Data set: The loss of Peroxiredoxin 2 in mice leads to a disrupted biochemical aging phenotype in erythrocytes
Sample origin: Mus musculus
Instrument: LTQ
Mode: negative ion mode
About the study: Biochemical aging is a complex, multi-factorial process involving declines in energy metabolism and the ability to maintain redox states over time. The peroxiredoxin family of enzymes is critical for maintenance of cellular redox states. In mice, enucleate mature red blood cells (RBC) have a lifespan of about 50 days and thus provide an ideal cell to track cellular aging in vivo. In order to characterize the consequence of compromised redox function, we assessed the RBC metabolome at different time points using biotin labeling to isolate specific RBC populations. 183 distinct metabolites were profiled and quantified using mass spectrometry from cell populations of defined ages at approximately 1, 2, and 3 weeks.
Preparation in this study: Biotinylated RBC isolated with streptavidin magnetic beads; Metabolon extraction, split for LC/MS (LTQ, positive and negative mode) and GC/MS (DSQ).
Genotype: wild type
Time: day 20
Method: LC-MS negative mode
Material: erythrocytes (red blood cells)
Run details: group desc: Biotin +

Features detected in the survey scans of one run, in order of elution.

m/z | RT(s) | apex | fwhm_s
390.8 | 352 | 4.1e3 | 7
724.6 | 352 | 3.3e3 | 3
238.3 | 352 | 3.2e3 | 9
442.4 | 352 | 2.8e3 | 4
607.7 | 352 | 2.2e3 | 7
371.2 | 352 | 2.1e3 | 3
228.4 | 353 | 1.3e4 | 7
336.4 | 353 | 8.4e3 | 3
847.4 | 353 | 8.2e3 | 9
338.8 | 353 | 7.6e3 | 3
348.4 | 353 | 7.2e3 | 6
437.6 | 353 | 5.2e3 | 3
477.8 | 353 | 3.5e3 | 4
204.5 | 353 | 2.4e3 | 2
316.6 | 353 | 1.1e4 | 21
212.2 | 353 | 1.0e4 | 9
860.3 | 353 | 8.1e3 | 7
372.8 | 353 | 7.0e3 | 2
463.6 | 353 | 5.9e3 | 9
840.6 | 353 | 4.2e3 | 9
426.5 | 353 | 3.7e3 | 3
611.4 | 353 | 3.6e3 | 4
654.7 | 353 | 3.4e3 | 14
901.8 | 353 | 2.7e3 | 3
734.8 | 353 | 2.4e3 | 2
119.1 | 353 | 1.2e4 | 51
519.5 | 353 | 8.7e3 | 18
506.7 | 353 | 8.4e3 | 3
176.2 | 353 | 6.8e3 | 11
525.3 | 353 | 6.0e3 | 3
415.2 | 353 | 5.9e3 | 5
863.3 | 353 | 5.2e3 | 3
275.1 | 353 | 4.6e3 | 4
884.2 | 353 | 4.4e3 | 10
526.1 | 353 | 3.5e3 | 5
710.5 | 353 | 3.4e3 | 2
310.3 | 353 | 3.0e3 | 2
307.3 | 353 | 3.0e3 | 11
427.4 | 353 | 2.5e3 | 5
479.6 | 353 | 2.2e3 | 3
481.4 | 354 | 8.9e3 | 3
464.5 | 354 | 8.4e3 | 15
690.4 | 354 | 6.9e3 | 13
508.6 | 354 | 6.6e3 | 3
556.2 | 354 | 6.4e3 | 3
374.8 | 354 | 5.1e3 | 4
676.7 | 354 | 4.8e3 | 10
244.2 | 354 | 3.7e3 | 8
714.8 | 354 | 2.4e3 | 4
530.4 | 354 | 2.3e3 | 3
137.1 | 354 | 1.3e4 | 53
398.9 | 354 | 1.2e4 | 7
872.3 | 354 | 9.7e3 | 13
542.5 | 354 | 7.4e3 | 2
174.1 | 354 | 7.2e3 | 23
524.7 | 354 | 6.7e3 | 3
419.9 | 354 | 6.5e3 | 3
840.4 | 354 | 5.8e3 | 10
452.5 | 354 | 5.5e3 | 2
870.3 | 354 | 5.4e3 | 6
688.6 | 354 | 5.4e3 | 4
665.7 | 354 | 5.2e3 | 4
623.7 | 354 | 4.6e3 | 5
391.4 | 354 | 4.1e3 | 6
703.3 | 354 | 3.9e3 | 7
362.4 | 354 | 2.8e3 | 4
503.7 | 354 | 2.4e3 | 3
694.4 | 355 | 9.5e3 | 5
211.2 | 355 | 8.6e3 | 21
830.9 | 355 | 8.0e3 | 2
731.5 | 355 | 7.2e3 | 8
225.2 | 355 | 7.1e3 | 6
132.2 | 355 | 6.3e3 | 13
352.3 | 355 | 5.8e3 | 2
456.3 | 355 | 5.8e3 | 3
412.4 | 355 | 4.9e3 | 3
682.2 | 355 | 4.7e3 | 9
378.4 | 355 | 4.5e3 | 10
915.6 | 355 | 3.9e3 | 3
902.7 | 355 | 3.7e3 | 7
224.3 | 355 | 2.9e3 | 7
906.0 | 355 | 2.9e3 | 3
748.5 | 355 | 2.4e3 | 3
140.2 | 355 | 1.9e3 | 5
182.2 | 355 | 8.9e3 | 50
144.3 | 355 | 8.3e3 | 14
693.4 | 355 | 6.8e3 | 6
806.4 | 355 | 5.8e3 | 2
864.3 | 355 | 5.0e3 | 12
386.6 | 355 | 4.8e3 | 8
467.3 | 355 | 4.1e3 | 6
323.3 | 355 | 2.8e3 | 7
909.6 | 355 | 2.5e3 | 5
779.2 | 355 | 1.7e3 | 2
664.6 | 356 | 9.3e3 | 12
679.3 | 356 | 6.6e3 | 2
341.3 | 356 | 5.6e3 | 16
438.4 | 356 | 4.5e3 | 5
841.5 | 356 | 4.1e3 | 4
429.2 | 356 | 3.3e3 | 2
826.0 | 356 | 3.3e3 | 4
216.2 | 356 | 2.6e3 | 5
520.5 | 356 | 6.9e3 | 10
197.2 | 356 | 5.6e3 | 6
226.2 | 356 | 4.5e3 | 17
563.6 | 356 | 4.3e3 | 10
387.2 | 356 | 4.0e3 | 16
266.4 | 356 | 2.5e3 | 5
829.5 | 356 | 2.4e3 | 4
868.2 | 356 | 1.2e4 | 5
860.7 | 356 | 1.1e4 | 6
881.9 | 356 | 8.3e3 | 4
462.5 | 356 | 8.3e3 | 2
396.4 | 356 | 7.2e3 | 2
706.2 | 356 | 5.8e3 | 3
624.7 | 356 | 4.5e3 | 12
669.3 | 356 | 4.0e3 | 4
823.3 | 356 | 3.9e3 | 4
706.7 | 356 | 3.7e3 | 5
414.0 | 356 | 3.7e3 | 5
416.2 | 356 | 3.3e3 | 3
287.4 | 356 | 2.6e3 | 2
384.4 | 356 | 1.9e3 | 4
533.6 | 356 | 1.8e3 | 3
881.0 | 357 | 1.2e4 | 8
251.3 | 357 | 6.6e3 | 8
424.7 | 357 | 6.2e3 | 2
722.4 | 357 | 5.5e3 | 3
716.9 | 357 | 4.7e3 | 3
204.2 | 357 | 3.1e3 | 6
876.6 | 357 | 1.3e4 | 25
663.7 | 357 | 1.1e4 | 9
803.2 | 357 | 6.6e3 | 14
246.2 | 357 | 3.3e3 | 10
655.7 | 357 | 3.1e3 | 3
904.8 | 357 | 2.8e3 | 7
697.6 | 357 | 2.7e3 | 4
680.8 | 358 | 1.2e4 | 9
871.4 | 358 | 7.5e3 | 17
337.4 | 358 | 7.1e3 | 6
850.2 | 358 | 7.0e3 | 5
863.4 | 358 | 6.3e3 | 5
843.5 | 358 | 5.6e3 | 3
391.7 | 358 | 5.5e3 | 4
280.3 | 358 | 5.4e3 | 4
771.7 | 358 | 4.8e3 | 5
431.4 | 358 | 4.8e3 | 5
442.9 | 358 | 4.3e3 | 3
263.3 | 358 | 3.9e3 | 3
433.5 | 358 | 3.0e3 | 7
626.5 | 358 | 2.6e3 | 5
436.4 | 358 | 2.4e3 | 3
744.6 | 358 | 1.9e3 | 5
863.0 | 358 | 1.1e4 | 9
243.1 | 358 | 9.8e3 | 8
694.8 | 358 | 8.8e3 | 12
644.8 | 358 | 5.9e3 | 7
338.4 | 358 | 4.9e3 | 7
192.2 | 358 | 3.7e3 | 3
140.3 | 358 | 3.3e3 | 15
468.3 | 358 | 2.9e3 | 5
672.5 | 358 | 2.4e3 | 4
844.2 | 358 | 1.1e4 | 13
595.7 | 358 | 7.1e3 | 4
534.8 | 358 | 6.8e3 | 5
707.7 | 358 | 5.7e3 | 7
690.5 | 358 | 4.8e3 | 2
272.3 | 358 | 3.3e3 | 11
361.4 | 358 | 3.0e3 | 6
623.8 | 358 | 2.9e3 | 2
651.8 | 358 | 2.8e3 | 5
407.5 | 359 | 1.1e4 | 6
721.6 | 359 | 7.1e3 | 9
309.3 | 359 | 6.8e3 | 8
709.4 | 359 | 6.8e3 | 7
399.3 | 359 | 6.3e3 | 4
678.8 | 359 | 6.1e3 | 5
368.4 | 359 | 5.7e3 | 8
466.5 | 359 | 5.1e3 | 5
443.3 | 359 | 4.6e3 | 7
422.6 | 359 | 3.9e3 | 5
326.1 | 359 | 3.2e3 | 2
653.6 | 359 | 2.8e3 | 13
478.7 | 359 | 2.6e3 | 3
509.6 | 359 | 1.5e3 | 3
152.2 | 359 | 8.2e3 | 52
262.3 | 359 | 7.9e3 | 7
856.1 | 359 | 7.2e3 | 11
582.4 | 359 | 7.2e3 | 3
464.0 | 359 | 6.4e3 | 3
136.2 | 359 | 6.0e3 | 25
903.7 | 359 | 4.6e3 | 12
592.4 | 359 | 4.5e3 | 7
442.2 | 359 | 4.1e3 | 4
372.2 | 359 | 3.7e3 | 3
457.1 | 359 | 3.5e3 | 4
383.4 | 359 | 3.3e3 | 5
890.6 | 359 | 2.8e3 | 4
703.6 | 359 | 2.7e3 | 7
496.5 | 359 | 2.5e3 | 5
499.8 | 360 | 9.6e3 | 3
867.3 | 360 | 9.5e3 | 8
848.3 | 360 | 8.7e3 | 6
354.6 | 360 | 7.5e3 | 4
507.2 | 360 | 6.8e3 | 5
610.7 | 360 | 5.5e3 | 6
554.3 | 360 | 4.7e3 | 4
508.1 | 360 | 3.9e3 | 2
597.0 | 360 | 3.8e3 | 3
430.6 | 360 | 3.5e3 | 5
743.8 | 360 | 3.0e3 | 4
440.5 | 360 | 3.0e3 | 5
453.4 | 360 | 2.2e3 | 3
695.3 | 360 | 8.9e3 | 2
301.2 | 360 | 8.2e3 | 9
689.6 | 360 | 8.0e3 | 11
796.5 | 360 | 7.3e3 | 5
340.4 | 360 | 6.0e3 | 3
737.8 | 360 | 5.8e3 | 4
537.7 | 360 | 5.3e3 | 2
708.3 | 360 | 4.4e3 | 6
426.5 | 360 | 4.2e3 | 7
824.3 | 360 | 3.1e3 | 3
156.2 | 360 | 3.0e3 | 5
778.9 | 360 | 2.3e3 | 2
314.3 | 360 | 1.2e4 | 5
681.7 | 360 | 6.7e3 | 8
356.6 | 360 | 5.8e3 | 5
416.4 | 360 | 5.4e3 | 3
487.1 | 360 | 4.0e3 | 6
543.7 | 360 | 3.6e3 | 3
804.5 | 361 | 8.3e3 | 9
693.1 | 361 | 7.0e3 | 10
540.5 | 361 | 6.7e3 | 3
401.4 | 361 | 6.4e3 | 4
355.4 | 361 | 5.9e3 | 5
499.2 | 361 | 4.9e3 | 4
435.5 | 361 | 3.4e3 | 5
555.3 | 361 | 1.2e4 | 3
864.1 | 361 | 9.7e3 | 4
181.1 | 361 | 8.8e3 | 27
817.6 | 361 | 7.9e3 | 5
399.5 | 361 | 5.2e3 | 3
849.6 | 361 | 4.6e3 | 5
394.4 | 361 | 3.6e3 | 11
668.6 | 361 | 3.3e3 | 11
914.6 | 361 | 2.7e3 | 8
745.6 | 361 | 2.3e3 | 3
671.0 | 361 | 2.1e3 | 3
377.2 | 361 | 1.9e3 | 3
639.6 | 362 | 7.3e3 | 4
908.2 | 362 | 4.1e3 | 4
247.2 | 362 | 3.6e3 | 7
933.6 | 362 | 2.5e3 | 5
503.4 | 362 | 2.4e3 | 3
779.8 | 362 | 2.3e3 | 5
694.6 | 362 | 7.1e3 | 9
180.1 | 362 | 6.6e3 | 51
677.9 | 362 | 4.7e3 | 10
412.6 | 362 | 4.4e3 | 9
803.7 | 362 | 4.3e3 | 4
655.4 | 362 | 3.9e3 | 4
704.9 | 362 | 3.9e3 | 7
203.3 | 362 | 3.0e3 | 6
769.6 | 362 | 2.8e3 | 9
218.2 | 362 | 2.6e3 | 8
675.8 | 362 | 2.4e3 | 3
872.3 | 363 | 1.0e4 | 5
694.1 | 363 | 8.1e3 | 7
860.1 | 363 | 7.3e3 | 6
609.6 | 363 | 5.9e3 | 10
477.5 | 363 | 5.4e3 | 8
328.5 | 363 | 5.1e3 | 13
505.1 | 363 | 5.1e3 | 6
666.9 | 363 | 5.1e3 | 4
463.6 | 363 | 4.9e3 | 6
624.9 | 363 | 4.2e3 | 8
920.8 | 363 | 4.0e3 | 5
582.7 | 363 | 3.5e3 | 3
778.5 | 363 | 3.5e3 | 3
852.0 | 363 | 3.2e3 | 3
538.9 | 363 | 2.5e3 | 10
606.8 | 363 | 2.2e3 | 4
746.4 | 363 | 2.1e3 | 4
888.7 | 363 | 1.1e4 | 5
372.6 | 363 | 6.7e3 | 4
854.2 | 363 | 6.7e3 | 15
520.7 | 363 | 6.2e3 | 7
693.4 | 363 | 5.9e3 | 3
702.6 | 363 | 4.5e3 | 6
305.3 | 363 | 4.1e3 | 16
913.7 | 363 | 4.1e3 | 7
495.5 | 363 | 3.8e3 | 6
258.2 | 363 | 3.5e3 | 4
240.2 | 363 | 2.7e3 | 10
735.8 | 363 | 1.7e3 | 3
154.2 | 363 | 4.2e3 | 18
797.5 | 363 | 2.4e3 | 2
452.4 | 364 | 7.0e3 | 3
768.5 | 364 | 4.4e3 | 9
216.2 | 364 | 2.9e3 | 7
335.4 | 364 | 2.9e3 | 3
387.9 | 364 | 2.8e3 | 3
302.4 | 364 | 2.7e3 | 16
734.5 | 364 | 2.2e3 | 5
636.7 | 364 | 8.1e3 | 9
420.2 | 364 | 7.8e3 | 3
271.3 | 364 | 7.2e3 | 18
581.7 | 364 | 5.5e3 | 3
363.4 | 364 | 4.5e3 | 7
677.3 | 364 | 4.4e3 | 8
428.5 | 364 | 3.7e3 | 7
376.5 | 364 | 3.6e3 | 10
903.7 | 364 | 3.1e3 | 2
263.3 | 364 | 3.0e3 | 10
598.1 | 364 | 3.0e3 | 4
906.7 | 364 | 2.9e3 | 3
324.6 | 364 | 2.7e3 | 5
664.0 | 365 | 1.0e4 | 5
787.4 | 365 | 7.9e3 | 7
776.6 | 365 | 6.8e3 | 15
268.4 | 365 | 4.3e3 | 4
388.7 | 365 | 4.3e3 | 6
194.2 | 365 | 3.7e3 | 6
843.2 | 365 | 3.5e3 | 4
534.6 | 365 | 3.1e3 | 2
204.2 | 365 | 3.0e3 | 5
366.4 | 365 | 2.9e3 | 6
354.8 | 365 | 9.4e3 | 8
720.6 | 365 | 7.7e3 | 9
637.7 | 365 | 7.4e3 | 11
479.6 | 365 | 6.7e3 | 3
623.9 | 365 | 6.6e3 | 3
708.1 | 365 | 5.8e3 | 5
692.6 | 365 | 5.7e3 | 11
498.5 | 365 | 5.4e3 | 2
723.5 | 365 | 4.6e3 | 4
399.9 | 365 | 4.2e3 | 5
142.2 | 365 | 3.7e3 | 18
296.4 | 365 | 3.1e3 | 9
434.7 | 365 | 3.1e3 | 6
697.3 | 365 | 2.9e3 | 7
706.8 | 365 | 2.5e3 | 3
780.6 | 365 | 2.0e3 | 3
352.7 | 366 | 1.0e4 | 3
505.7 | 366 | 8.7e3 | 5
358.5 | 366 | 5.8e3 | 9
691.5 | 366 | 5.5e3 | 5
654.9 | 366 | 5.2e3 | 4
596.4 | 366 | 4.7e3 | 6
478.8 | 366 | 4.7e3 | 3
407.9 | 366 | 4.1e3 | 4
349.3 | 366 | 3.4e3 | 15
224.2 | 366 | 3.0e3 | 3
806.2 | 366 | 1.3e4 | 10
264.3 | 366 | 8.7e3 | 8
869.2 | 366 | 6.3e3 | 5
460.5 | 366 | 6.3e3 | 16
866.5 | 366 | 6.2e3 | 2
714.5 | 366 | 6.0e3 | 7
286.4 | 366 | 5.8e3 | 7
326.5 | 366 | 4.9e3 | 5
385.2 | 366 | 4.4e3 | 12
416.1 | 366 | 4.4e3 | 5
673.8 | 366 | 3.7e3 | 3
594.4 | 366 | 3.2e3 | 4
687.8 | 366 | 3.1e3 | 5
399.0 | 366 | 9.9e3 | 8
846.3 | 366 | 7.7e3 | 7
276.4 | 366 | 6.8e3 | 3
842.2 | 366 | 6.2e3 | 8
715.6 | 366 | 5.9e3 | 6
855.3 | 366 | 5.6e3 | 5
353.5 | 366 | 4.8e3 | 10
696.0 | 366 | 4.1e3 | 4
390.7 | 366 | 4.1e3 | 3
633.8 | 366 | 3.7e3 | 8
703.0 | 366 | 3.4e3 | 3
891.6 | 366 | 2.9e3 | 3
381.5 | 367 | 9.1e3 | 7
889.1 | 367 | 7.1e3 | 5
857.2 | 367 | 6.8e3 | 9
680.2 | 367 | 6.0e3 | 4
423.4 | 367 | 5.3e3 | 9
690.9 | 367 | 5.2e3 | 11
456.7 | 367 | 3.9e3 | 5
535.7 | 367 | 3.5e3 | 11
427.6 | 367 | 2.8e3 | 4
379.2 | 367 | 2.7e3 | 8
246.4 | 367 | 2.7e3 | 5
308.3 | 367 | 2.6e3 | 3
840.3 | 367 | 2.3e3 | 3
782.5 | 367 | 2.3e3 | 6
292.3 | 367 | 2.1e3 | 5
500.6 | 367 | 2.0e3 | 2
661.8 | 367 | 9.2e3 | 6
270.3 | 367 | 6.7e3 | 13
209.1 | 367 | 6.3e3 | 26
732.6 | 367 | 6.0e3 | 3
721.8 | 367 | 5.6e3 | 8
